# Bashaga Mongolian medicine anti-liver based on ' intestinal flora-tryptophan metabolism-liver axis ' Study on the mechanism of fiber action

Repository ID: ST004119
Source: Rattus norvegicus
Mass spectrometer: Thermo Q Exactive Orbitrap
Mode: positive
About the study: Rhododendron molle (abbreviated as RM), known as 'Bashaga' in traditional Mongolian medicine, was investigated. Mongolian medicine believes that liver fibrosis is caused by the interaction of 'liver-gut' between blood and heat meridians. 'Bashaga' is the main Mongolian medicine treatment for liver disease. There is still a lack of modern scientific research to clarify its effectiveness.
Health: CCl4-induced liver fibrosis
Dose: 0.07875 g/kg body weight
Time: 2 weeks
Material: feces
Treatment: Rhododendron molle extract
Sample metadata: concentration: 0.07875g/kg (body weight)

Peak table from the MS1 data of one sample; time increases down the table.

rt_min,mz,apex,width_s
7.32,892.5504,2.6e6,10
7.32,357.2971,2.3e6,14
7.32,516.2335,1.9e6,12
7.32,600.3578,1.7e6,12
7.32,295.2265,1.6e6,15
7.32,475.2370,1.6e6,12
7.32,245.6455,1.2e6,14
7.32,299.2580,1.2e6,8
7.32,865.5327,1.2e6,12
7.32,268.6615,1.0e6,12
7.32,239.6445,7.8e5,14
7.32,472.2740,7.2e5,17
7.32,236.6403,6.6e5,14
7.32,529.2495,6.5e5,15
7.32,437.1703,6.3e5,21
7.32,291.1952,6.2e5,17
7.32,545.3436,5.6e5,21
7.32,213.1637,4.4e5,15
7.32,477.2518,3.8e5,11
7.32,447.3468,3.8e5,19
7.32,873.6179,3.4e5,11
7.32,245.1900,3.2e5,32
7.32,277.6668,3.1e5,8
7.32,475.3047,2.5e5,30
7.35,391.3354,1.0e6,6
7.35,415.1876,9.9e5,6
7.35,233.1899,9.2e5,8
7.35,405.3147,9.1e5,17
7.35,513.3554,7.2e5,75
7.35,670.3639,5.7e5,17
7.35,397.3462,3.8e5,8
7.35,257.2110,2.8e5,11
7.35,207.1744,2.5e5,19
7.35,231.1746,2.2e5,17
7.38,293.2109,1.9e6,13
7.38,427.3209,1.6e6,8
7.38,503.3707,1.1e6,21
7.38,102.5360,1.1e6,69
7.38,498.3270,9.1e5,11
7.38,445.3676,8.7e5,8
7.38,445.3308,6.7e5,13
7.38,425.3047,4.7e5,15
7.38,359.1849,4.2e5,9
7.38,413.3048,4.1e5,50
7.38,247.2055,2.9e5,8
7.38,437.3262,2.7e5,13
7.38,489.3573,2.2e5,63
7.42,441.3725,2.6e6,9
7.42,394.2775,2.0e6,9
7.42,423.3619,1.2e6,11
7.42,437.3417,5.7e5,11
7.42,499.3401,5.3e5,17
7.42,400.3615,5.1e5,15
7.42,391.2454,4.4e5,19
7.42,296.2949,3.6e5,11
7.42,102.5096,3.5e5,61
7.42,103.5080,3.4e5,32
7.42,143.0397,3.3e5,43
7.42,414.3571,1.9e5,11
7.46,417.2964,7.3e5,11
7.49,309.6825,2.6e6,9
7.49,411.3258,2.0e6,11
7.49,488.3735,2.0e6,9
7.49,421.3099,1.5e6,11
7.49,281.2475,1.4e6,11
7.49,393.3149,1.2e6,11
7.49,528.3661,1.1e6,9
7.49,263.2369,1.0e6,11
7.49,358.3678,8.8e5,11
7.49,470.3631,8.4e5,11
7.49,353.2663,8.1e5,9
7.49,479.3131,8.0e5,9
7.49,871.6056,5.2e5,9
7.49,295.2631,4.1e5,9
7.49,217.1588,3.7e5,30
7.49,245.1535,3.6e5,13
7.49,245.2262,3.3e5,11
7.49,112.5200,2.5e5,17
7.49,115.0159,2.4e5,50
7.49,102.5329,2.2e5,37
7.53,326.3781,2.0e6,11
7.53,401.3417,1.7e6,11
7.53,455.3154,1.4e6,11
7.53,562.3506,1.3e6,9
7.53,381.3152,7.9e5,15
7.53,360.2275,7.8e5,28
7.53,419.3526,5.7e5,7
7.53,371.2952,5.0e5,7
7.53,111.5412,4.0e5,74
7.53,374.3628,3.5e5,11
7.53,190.9793,3.3e5,48
7.53,449.3262,3.2e5,9
7.53,197.0962,2.9e5,9
7.53,104.0308,2.7e5,74
7.53,195.0807,2.7e5,11
7.53,235.1329,2.6e5,104
7.53,719.4477,2.3e5,52
7.53,331.7084,2.2e5,30
7.53,225.0294,2.2e5,50
7.53,337.2356,2.1e5,26
